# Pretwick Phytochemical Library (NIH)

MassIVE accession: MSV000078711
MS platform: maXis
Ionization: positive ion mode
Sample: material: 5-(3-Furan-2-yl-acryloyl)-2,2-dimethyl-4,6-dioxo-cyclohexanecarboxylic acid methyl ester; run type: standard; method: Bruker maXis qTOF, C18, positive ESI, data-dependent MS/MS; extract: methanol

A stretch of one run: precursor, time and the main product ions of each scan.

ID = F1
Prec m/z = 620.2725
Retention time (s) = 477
      mass  Intensity
---------------------
   121.105        273
   146.933        231
   162.961        250
   168.935        368
   170.007        198
   176.881        226
   180.941        250
   186.947        259
   203.144        264
   206.980        193
   214.955        250
   224.946        283
   234.157        245
   240.960        999
   242.955        956
   277.059        217
   292.153        264
   311.306        207
   329.106        259
   340.358        207
   409.147        688
   411.138        292
   412.142        617
   419.218        207
   446.018        212
   476.220        203
   502.234        193
   537.391        565
   538.392        287
   577.330        740
   578.336        306
   579.330        480
   580.336        226
   588.908        245
   617.298        226
   618.481        283

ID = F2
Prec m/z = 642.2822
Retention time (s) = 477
      mass  Intensity
---------------------
    97.855        405
   118.994        351
   121.015        290
   123.987        297
   132.107        493
   135.037        297
   139.035        378
   145.067        317
   155.019        385
   161.885        290
   166.090        304
   177.082        297
   181.053        310
   188.143        310
   234.142        317
   253.071        324
   257.108        304
   263.773        446
   283.262        317
   284.264        378
   391.308        540
   391.758        324
   474.279        398
   476.233        290
   477.303        493
   477.331        594
   537.383        999
   538.381        628
   559.406        304
   560.418        317
   616.240        310
   619.356        405
   628.463        364
   638.890        337
   640.380        290
   640.485        371

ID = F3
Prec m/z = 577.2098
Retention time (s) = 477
      mass  Intensity
---------------------
   129.983        328
   168.937        246
   183.962        287
   186.949        696
   191.028        516
   200.958        344
   222.030        410
   222.948        516
   224.940        352
   240.959        999
   242.954        442
   263.168        319
   267.268        360
   299.702        279
   325.119        360
   333.221        254
   409.149        696
   410.148        401
   410.184        442
   411.146        229
   422.167        287
   463.302        319
   468.211        229
   519.384        352
   526.329        369
   535.339        246
   556.993        467
   573.826        319
   574.293        221
   574.453        598
   575.305        246
   575.354        229
   575.427        655

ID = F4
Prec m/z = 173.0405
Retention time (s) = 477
      mass  Intensity
---------------------
   106.062        940
   128.069        725
   128.134        999
   146.083        979
   155.061        803
   156.076        666
   156.113        725
   159.092        646
   160.110        881
   171.109        685

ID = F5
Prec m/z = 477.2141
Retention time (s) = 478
      mass  Intensity
---------------------
   107.048        206
   116.050        216
   121.020        211
   125.057        202
   130.856        239
   149.019        113
   153.011        239
   153.055        821
   154.059        211
   155.103        131
   161.131        220
   171.062        136
   174.116        206
   184.895        174
   186.998        178
   189.017        211
   253.078        103
   270.237        141
   272.092        160
   294.071        183
   294.170        150
   296.818        230
   298.342        202
   305.167        188
   305.215        192
   311.239        169
   329.230        192
   343.114        117
   351.186        141
   365.194        999
   366.095        136
   366.202        127
   474.352        220
   475.316        516

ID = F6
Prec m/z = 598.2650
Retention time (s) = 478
      mass  Intensity
---------------------
    97.049        266
   142.936        303
   144.076        400
   178.999        318
   180.982        289
   184.889        385
   192.981        259
   194.995        392
   198.988        414
   217.000        311
   223.105        311
   243.159        363
   269.241        259
   282.127        340
   303.112        363
   320.791        340
   337.237        303
   404.392        259
   412.218        289
   413.152        296
   413.213        303
   419.255        340
   460.923        429
   486.345        311
   512.414        303
   537.398        999
   538.394        355
   550.353        296
   553.336        259
   557.590        437
   575.381        340
   575.711        318
   591.006        259
   595.417        303
   595.528        414
   596.588        259

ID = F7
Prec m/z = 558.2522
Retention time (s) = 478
      mass  Intensity
---------------------
    99.059        431
   121.110        367
   163.116        486
   175.141        376
   184.888        293
   185.073        513
   188.107        357
   190.126        403
   200.070        504
   236.123        321
   254.141        641
   274.105        302
   275.266        357
   286.823        339
   289.106        321
   305.184        339
   307.124        357
   334.129        302
   335.128        431
   355.139        422
   358.146        339
   365.178        302
   388.232        431
   403.173        449
   403.261        394
   441.323        330
   446.252        999
   447.264        330
   448.232        330
   448.276        412
   500.368        596
   501.244        367
   501.360        302
   502.306        412
   514.335        302
   555.496        449

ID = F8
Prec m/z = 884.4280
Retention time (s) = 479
      mass  Intensity
---------------------
   128.147        339
   160.097        326
   173.119        313
   177.051        326
   211.127        339
   216.066        306
   226.953        306
   231.061        339
   256.184        366
   284.173        333
   288.055        313
   300.159        300
   302.177        300
   317.169        300
   318.177        313
   347.162        360
   351.108        300
   371.163        832
   372.167        373
   373.132        333
   374.291        339
   391.281        313
   403.273        306
   429.121        306
   473.107        586
   475.090        566
   476.098        320
   537.406        419
   540.171        339
   600.346        433
   713.474        353
   758.561        306
   765.968        306
   772.477        320
   824.608        999
   825.595        306

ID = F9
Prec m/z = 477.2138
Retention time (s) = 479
      mass  Intensity
---------------------
   138.182        294
   144.923        178
   146.113        211
   147.077        194
   149.070        161
   153.054        999
   154.064        250
   172.123        261
   197.982        122
   227.028        205
   234.087        211
   237.786        172
   253.059        155
   254.073        155
   271.020        150
   288.038        194
   305.174        239
   306.162        178
   311.302        194
   313.163        250
   314.820        205
   332.829        200
   337.168        205
   340.263        172
   346.251        178
   365.196        483
   366.194        228
   367.235        228
   368.208        172
   394.228        211
   413.265        189
   429.281        183
   474.339        172
   475.284        455
   475.317        477
   475.417        200

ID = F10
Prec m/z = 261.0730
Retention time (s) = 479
      mass  Intensity
---------------------
   107.050        931
   132.075        795
   244.110        840
   245.123        999
   247.129        658

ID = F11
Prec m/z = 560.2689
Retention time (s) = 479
      mass  Intensity
---------------------
   105.073        305
   123.883        246
   135.002        240
   136.112        246
   151.111        344
   164.121        344
   165.934        260
   190.124        415
   197.081        422
   234.099        266
   236.126        506
   238.136        246
   253.138        253
   254.139        266
   255.146        292
   282.277        305
   282.726        318
   292.126        266
   307.106        357
   319.218        266
   387.232        272
   388.134        376
   388.239        467
   389.253        246
   447.257        357
   448.267        999
   449.271        285
   451.224        292
   455.372        260
   491.966        260
   498.356        370
   500.368        830
   501.375        272
   502.382        266
   531.785        292
   558.370        285

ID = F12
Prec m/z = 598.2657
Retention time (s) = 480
      mass  Intensity
---------------------
   103.868        475
   158.964        450
   166.090        575
   179.006        587
   194.994        425
   198.988        500
   212.999        525
   215.128        787
   221.115        525
   225.101        537
   229.003        387
   255.229        400
   259.116        387
   312.321        550
   344.161        487
   365.230        412
   377.218        475
   412.234        550
   419.214        500
   443.202        762
   500.166        462
   505.329        512
   507.461        550
   533.122        412
   537.399        525
   538.406        450
   555.416        412
   562.356        425
   595.393        437
   595.446        612
   596.359        999
   596.607        512

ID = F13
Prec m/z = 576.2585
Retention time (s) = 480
      mass  Intensity
---------------------
   123.095        230
   144.085        180
   168.940        391
   178.934        193
   182.091        235
   186.952        184
   196.941        207
   200.873        180
   222.941        341
   229.138        193
   236.958        170
   240.959        999
   241.965        239
   242.956        313
   256.161        253
   386.176        189
   402.957        189
   409.150        428
   463.391        170
   499.312        230
   570.299        244
   573.420        451
   573.466        207
   574.404        189
   574.671        189

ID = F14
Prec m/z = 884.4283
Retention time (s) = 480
      mass  Intensity
---------------------
   130.160        333
   162.131        333
   172.113        475
   173.122        259
   226.953        284
   273.108        327
   283.151        333
   300.146        302
   303.171        296
   328.163        321
   357.145        308
   370.752        271
   371.164        999
   372.166        290
   373.203        333
   374.154        524
   386.099        277
   452.286        265
   471.101        475
   473.102        777
   475.094        543
   475.539        321
   537.384        382
   540.421        345
   576.380        401
   603.931        321
   712.475        642
   713.461        395
   773.498        302
   773.538        321
   824.584        389
   824.616        389
   825.602        321
   833.071        259
   881.547        389
   882.657        339

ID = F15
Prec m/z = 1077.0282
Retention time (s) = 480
      mass  Intensity
---------------------
   110.999        184
   147.036        171
   147.065        180
   222.090        193
   226.950        339
   227.010        219
   239.875        193
   247.887        184
   254.133        180
   281.053        163
   294.887        201
   299.063        291
   301.050        163
   305.163        236
   306.928        167
   355.075        386
   357.068        189
   358.063        232
   359.026        206
   371.098        287
   373.105        184
   402.047        171
   429.059        176
   445.129        171
   448.266        163
   488.934        197
   501.371        197
   539.405        201
   558.396        304
   560.396        999
   561.383        403
   563.365        176
   578.101        189
  1017.305        197
  1058.719        167
  1061.251        193

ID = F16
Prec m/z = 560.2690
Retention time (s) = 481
      mass  Intensity
---------------------
   107.050        362
   133.101        256
   136.089        287
   138.049        287
   147.111        281
   161.063        281
   162.999        300
   164.113        369
   179.104        287
   180.144        300
   181.075        287
   190.123        493
   208.139        256
   217.267        293
   218.114        293
   234.115        256
   236.129        999
   254.137        419
   261.138        362
   276.110        268
   299.292        287
   305.167        524
   339.158        293
   353.225        262
   388.246        487
   406.304        256
   448.265        731
   449.282        300
   471.373        256
   498.401        287
   500.373        468
   501.357        824
   502.393        450
   542.421        293
   558.328        318
   558.388        574

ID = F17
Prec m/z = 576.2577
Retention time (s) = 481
      mass  Intensity
---------------------
   125.093        260
   170.934        446
   186.956        460
   188.946        260
   222.954        413
   229.087        266
   240.959        999
   242.960        426
   258.966        233
   263.175        406
   268.007        233
   287.140        293
   319.353        226
   323.177        300
   409.093        340
   409.147        693
   411.120        233
   411.148        420
   471.364        240
   481.254        226
   489.347        240
   491.295        240
   514.430        280
   525.297        240
   540.874        293
   558.511        280
   568.983        286
   573.390        426
   573.483        260
   573.516        273
   574.346        253
   574.395        406
   574.439        400

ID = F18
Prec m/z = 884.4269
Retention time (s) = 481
      mass  Intensity
---------------------
   129.978        261
   147.118        256
   155.145        292
   159.122        297
   172.117        399
   203.150        256
   216.932        246
   227.145        225
   240.158        231
   283.168        389
   310.145        353
   361.226        313
   365.125        266
   366.168        225
   371.171        451
   372.165        313
   374.161        886
   390.262        241
   432.239        256
   471.103        225
   472.103        225
   473.108        999
   474.106        246
   538.367        307
   544.305        277
   600.340        318
   601.348        353
   712.478        353
   713.471        313
   722.098        271
   824.603        656
   825.580        302
   825.626        353
   826.617        287
   881.590        236
   882.587        246

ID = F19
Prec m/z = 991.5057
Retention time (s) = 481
      mass  Intensity
---------------------
   101.062         27
   116.049         25
   153.052         61
   158.964         26
   171.063         60
   172.070         29
   174.126         22
   228.286         23
   305.170         40
   309.738         24
   352.739         23
   365.194         50
   366.207         34
   377.883         30
   411.220         23
   416.947         25
   417.829         25
   429.083         24
   471.116         41
   473.099         85
   474.107         62
   475.103         27
   477.141         25
   477.318        999
   477.975         23
   478.115         28
   478.318        303
   479.323         93
   537.393        131
   538.402         68
   539.389         24
   544.379         28
   544.871         26
   629.826         28
   981.077         26
   989.670         34

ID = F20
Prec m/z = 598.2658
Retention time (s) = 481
      mass  Intensity
---------------------
   130.993        569
   132.081        527
   164.992        389
   179.004        999
   187.093        597
   194.993        666
   195.992        527
   198.020        625
   200.104        458
   212.999        541
   257.897        569
   268.943        486
   281.175        416
   307.176        555
   355.256        389
   357.149        653
   365.224        416
   461.333        527
   507.318        680
   511.468        513
   513.247        527
   537.392        916
   538.281        444
   538.395        874
   552.358        389
   568.769        541
   580.587        472
   595.281        444
   595.387        472
   595.480        541
   596.355        472
   596.407        444
   596.753        458

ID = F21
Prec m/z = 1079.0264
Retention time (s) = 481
      mass  Intensity
---------------------
   107.971        161
   109.022        161
   129.990        184
   134.882        154
   138.946        173
   147.114        154
   163.917        196
   197.075        208
   226.952        553
   248.169        188
   252.881        165
   254.133        150
   294.956        142
   337.233        146
   342.009        196
   357.070        154
   362.908        196
   363.924        142
   385.125        173
   388.130        165
   422.836        150
   430.916        184
   431.929        138
   503.314        158
   560.388        280
   561.394        323
   562.403        184
   563.337        254
   565.356        154
   940.586        146
  1019.344        154
  1056.467        142
  1063.529        181
  1076.724        250
  1076.981        154
  1077.264        999

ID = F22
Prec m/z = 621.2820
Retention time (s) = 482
      mass  Intensity
---------------------
   120.939        220
   153.053        231
   159.976        247
   168.938        285
   170.916        241
   170.939        439
   171.012        269
   202.074        252
   209.033        220
   222.143        225
   224.949        324
   240.957        999
   241.966        247
   242.956        565
   311.294        285
   329.107        225
   341.074        231
   409.136        274
   409.161        384
   411.088        296
   411.145        258
   487.351        247
   537.391        686
   538.405        395
   539.416        225
   553.884        252
   554.865        241
   555.594        247
   577.326        735
   577.402        241
   578.331        626
   579.326        878
   580.334        444
   619.408        346
   619.453        417
   619.501        296

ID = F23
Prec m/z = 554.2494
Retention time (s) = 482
      mass  Intensity
---------------------
   121.099        338
   127.032        316
   184.889        367
   229.913        353
   232.276        441
   236.136        404
   245.938        338
   248.912        448
   257.134        301
   279.156        477
   311.285        308
   375.203        294
   392.278        360
   413.274        345
   418.436        389
   470.233        441
   509.310        286
   510.267        323
   513.423        441
   538.008        338
   550.626        485
   551.352        999
   551.418        301
   551.608        316
   551.670        294
   552.353        617
   552.637        433

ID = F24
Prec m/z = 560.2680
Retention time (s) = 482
      mass  Intensity
---------------------
   116.030        474
   121.068        406
   133.104        423
   179.072        381
   182.126        330
   190.122        779
   191.097        356
   197.089        339
   209.138        474
   216.107        339
   216.815        432
   219.125        457
   220.092        347
   236.103        356
   236.130        457
   237.128        754
   237.805        364
   245.149        347
   252.138        347
   254.130        373
   336.138        347
   388.245        889
   389.249        796
   406.260        465
   422.226        457
   448.262        576
   451.223        339
   498.351        356
   500.367        999
   501.379        779
   503.331        517
   526.424        373
   558.281        381
   558.446        381
   558.485        694
   558.579        339

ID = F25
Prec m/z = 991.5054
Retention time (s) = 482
      mass  Intensity
---------------------
   116.057         43
   135.046         45
   153.056        129
   171.068         81
   172.112        123
   173.113         46
   175.953         49
   253.064         46
   253.867         44
   265.962         45
   270.977         46
   288.037         43
   305.165         94
   343.154         50
   347.674         49
   365.188         49
   366.185         47
   369.186         46
   372.179         43
   417.290        109
   472.099         45
   473.102        136
   474.107        165
   475.092         43
   477.316        999
   478.023         43
   478.320        234
   479.213         52
   479.326        101
   480.332         46
   537.389        146
   538.392         96
   539.381         68
   641.986         49
   958.629         44
   989.661         51

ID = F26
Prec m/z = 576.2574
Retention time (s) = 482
      mass  Intensity
---------------------
   133.083        287
   151.145        275
   168.935        275
   169.944        203
   170.942        263
   194.949        215
   223.953        192
   228.067        210
   240.957        999
   242.958        335
   266.059        186
   291.813        335
   302.925        335
   331.204        323
   351.175        263
   351.223        257
   365.224        210
   372.164        192
   409.140        347
   411.150        251
   428.301        198
   486.398        281
   518.373        186
   522.618        203
   537.256        221
   540.372        329
   550.782        203
   573.334        239
   573.381        210
   573.446        317
   574.391        263

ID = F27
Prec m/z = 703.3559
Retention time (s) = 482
      mass  Intensity
---------------------
   130.163        361
   151.070        248
   153.060        305
   190.951        347
   200.771        418
   216.965        262
   230.001        283
   230.115        262
   241.189        276
   243.063        298
   253.062        369
   271.882        305
   279.100        468
   279.196        326
   295.192        298
   322.161        319
   399.926        333
   403.312        326
   449.319        269
   478.938        290
   479.245        369
   480.253        319
   481.263        262
   492.319        283
   497.597        305
   534.363        375
   535.330        283
   537.384        758
   538.401        248
   545.364        248
   551.479        305
   591.383        999
   592.397        567
   620.407        255
   647.449        248
   669.387        269

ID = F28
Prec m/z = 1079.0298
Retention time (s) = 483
      mass  Intensity
---------------------
   153.011        164
   216.929        141
   218.124        141
   223.102        175
   226.955        317
   251.128        198
   265.969        149
   282.047        145
   285.039        133
   299.072        187
   321.130        156
   356.074        179
   357.168        156
   360.066        168
   360.840        175
   373.086        244
   388.244        145
   422.230        156
   434.206        172
   483.308        206
   507.277        141
   538.397        153
   552.086        221
   560.390        156
   561.370        160
   561.488        160
   565.395        164
   605.223        137
   851.508        137
   888.476        149
   929.370        137
  1030.392        149
  1061.693        145
  1075.831        149
  1076.980        137
  1077.270        999

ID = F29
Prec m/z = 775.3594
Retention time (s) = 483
      mass  Intensity
---------------------
   118.091        753
   138.880        753
   180.997        646
   185.079        677
   223.064        784
   226.046        646
   247.051        692
   259.190        753
   262.110        554
   263.072        538
   264.122        538
   275.118        630
   283.030        569
   285.181        692
   337.859        569
   408.071        692
   423.462        861
   432.164        554
   441.670        630
   495.228        538
   512.288        646
   538.399        584
   551.276        646
   551.488        569
   577.345        769
   643.520        600
   646.366        554
   663.397        569
   664.413        569
   701.465        554
   709.442        646
   719.481        999
   752.450        846
   772.494        769
   773.437        661
   773.499        830

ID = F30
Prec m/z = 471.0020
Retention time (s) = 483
      mass  Intensity
---------------------
   116.051        180
   117.055         33
   137.092         42
   150.085        103
   164.925         42
   168.975         48
   172.115        999
   172.151         18
   173.122         58
   173.187         24
   182.126         44
   184.889         47
   195.102         42
   208.946         62
   244.972         57
   255.992         51
   268.027         29
   293.167         46
   295.342         44
   306.183         48
   316.213         42
   343.707         55
   354.101         41
   360.206         30
   361.169         43
   362.237         51
   400.432         39
   429.871         39
   468.362         29
   469.383         42

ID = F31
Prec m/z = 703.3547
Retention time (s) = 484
      mass  Intensity
---------------------
   107.967        264
   122.992        207
   149.090        202
   177.117        233
   179.176        290
   226.959        228
   252.094        280
   282.277        342
   339.265        285
   367.124        207
   371.155        207
   391.147        228
   429.269        207
   434.290        192
   458.972        212
   461.273        316
   473.562        217
   479.267        383
   481.302        197
   488.353        212
   495.517        186
   537.383        445
   563.782        264
   591.376        999
   591.465        228
   592.388        248
   598.388        197
   620.418        254
   647.359        280
   653.850        186
   685.986        223
   688.736        243
   694.997        207
   700.448        228
   700.591        186
   700.975        217

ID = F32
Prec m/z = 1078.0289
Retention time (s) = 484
      mass  Intensity
---------------------
   129.979        413
   133.083        365
   143.074        490
   149.053        605
   175.956        355
   221.076        384
   223.058        471
   225.039        384
   226.949        999
   253.870        432
   266.993        365
   287.005        452
   300.088        384
   314.908        384
   320.859        413
   332.154        452
   349.127        452
   352.915        394
   355.066        519
   357.085        528
   358.068        404
   361.011        375
   362.919        586
   371.107        490
   429.863        375
   456.520        375
   465.828        375
   478.068        404
   478.747        375
   495.017        394
   537.387        423
   538.394        384
   562.391        663
   634.029        384
   825.706        394
  1078.019        413

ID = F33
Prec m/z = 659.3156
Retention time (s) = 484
      mass  Intensity
---------------------
   134.947        321
   137.061        446
   138.093        491
   139.122        491
   195.191        455
   223.154        410
   224.934        321
   230.998        392
   248.118        321
   261.045        339
   269.149        999
   278.143        348
   288.011        544
   329.111        348
   333.134        704
   334.131        392
   335.186        357
   335.263        357
   353.201        615
   358.237        446
   371.174        366
   387.257        330
   388.856        428
   423.315        401
   445.239        321
   446.263        384
   461.307        348
   463.274        330
   478.751        401
   487.320        392
   525.302        321
   547.334        589
   554.385        446
   599.430        508
   600.458        410
   656.367        392

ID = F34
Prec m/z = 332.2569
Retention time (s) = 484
      mass  Intensity
---------------------
    97.932        319
   129.990        456
   141.072        172
   148.930        336
   160.985        465
   168.924        112
   240.263        999
   276.058         43
   300.177        267
   319.129        336

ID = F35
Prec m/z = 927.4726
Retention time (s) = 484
      mass  Intensity
---------------------
   158.966         40
   171.004         39
   183.100         37
   184.887         56
   189.015         43
   226.947         98
   243.930         63
   280.902         47
   301.126         40
   326.351         41
   329.246         43
   342.178         36
   349.294         37
   367.174         36
   390.239         37
   411.245         46
   413.257         61
   415.199         41
   431.284         49
   434.299         42
   503.412         36
   520.451         40
   537.392        999
   538.398        420
   539.396        106
   540.796         36
   582.848         44
   646.361         36
   698.469         36
   763.227         38
   791.962         36
   872.587         44
   895.573         40
   922.991         67
   925.024         79
   925.650         37

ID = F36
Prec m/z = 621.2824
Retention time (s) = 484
      mass  Intensity
---------------------
   128.955        270
   168.935        419
   170.934        264
   173.224        218
   186.947        321
   194.985        275
   211.202        247
   223.058        241
   224.946        241
   233.005        253
   240.958        694
   242.956        999
   244.964        275
   251.131        339
   265.109        253
   309.318        275
   310.302        235
   331.096        224
   352.145        253
   369.802        253
   389.237        212
   409.147        356
   411.137        316
   460.906        230
   509.719        235
   510.960        212
   537.395        941
   538.394        212
   553.387        218
   577.324        253
   578.399        247
   579.325        304
   580.318        270
   601.327        235
   618.614        218
   619.440        379

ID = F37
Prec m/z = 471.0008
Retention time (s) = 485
      mass  Intensity
---------------------
   105.018        135
   116.055        377
   117.059        155
   118.044        178
   121.910        114
   128.150        121
   149.822         94
   151.094        165
   165.168        148
   172.115        999
   173.116         98
   174.105        175
   175.036        118
   205.084        108
   224.880        158
   228.115         98
   233.108        128
   244.225        118
   249.059        175
   249.095        148
   268.040        114
   284.036        131
   286.026        135
   288.031        161
   290.804        128
   305.124        111
   337.186        128
   360.215        178
   360.791        131
   361.196        155
   362.190        131
   362.236        198
   371.128        165
   417.256        104
   469.301        215
   469.407        286

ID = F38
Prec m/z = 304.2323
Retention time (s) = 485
      mass  Intensity
---------------------
   119.081        216
   197.122        297
   207.218         45
   212.234        999
   273.141        360
   295.281         45

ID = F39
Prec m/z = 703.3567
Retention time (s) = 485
      mass  Intensity
---------------------
   128.958        372
   197.967        518
   220.151        445
   226.952        708
   253.008        327
   257.223        345
   285.039        381
   330.126        509
   371.170        400
   383.385        345
   413.270        345
   418.114        354
   424.204        354
   425.213        327
   463.194        436
   474.354        327
   479.259        999
   532.855        518
   535.316        400
   538.399        718
   540.421        363
   591.390        836
   592.385        936
   602.303        327
   605.943        490
   620.387        400
   620.912        400
   623.106        336
   647.459        327
   677.081        372
   683.804        636
   700.937        345
   700.991        381
   701.398        645
   701.448        327
   701.558        336

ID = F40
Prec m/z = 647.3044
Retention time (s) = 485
      mass  Intensity
---------------------
   121.014        999
   123.014        622
   124.002        477
   128.145        466
   139.007        566
   149.061        477
   153.005        500
   154.002        566
   167.064        477
   168.068        489
   171.009        477
   172.112        888
   173.080        521
   179.106        466
   185.070        455
   223.917        588
   260.123        555
   304.969        500
   310.846        544
   359.266        489
   389.173        510
   413.257        489
   490.255        500
   511.351        566
   532.478        577
   535.326        455
   537.364        566
   537.398        677
   546.545        477
   561.375        477
   591.373        555
   620.927        500
   643.914        788
   645.096        544
   645.491        988
   645.556        500
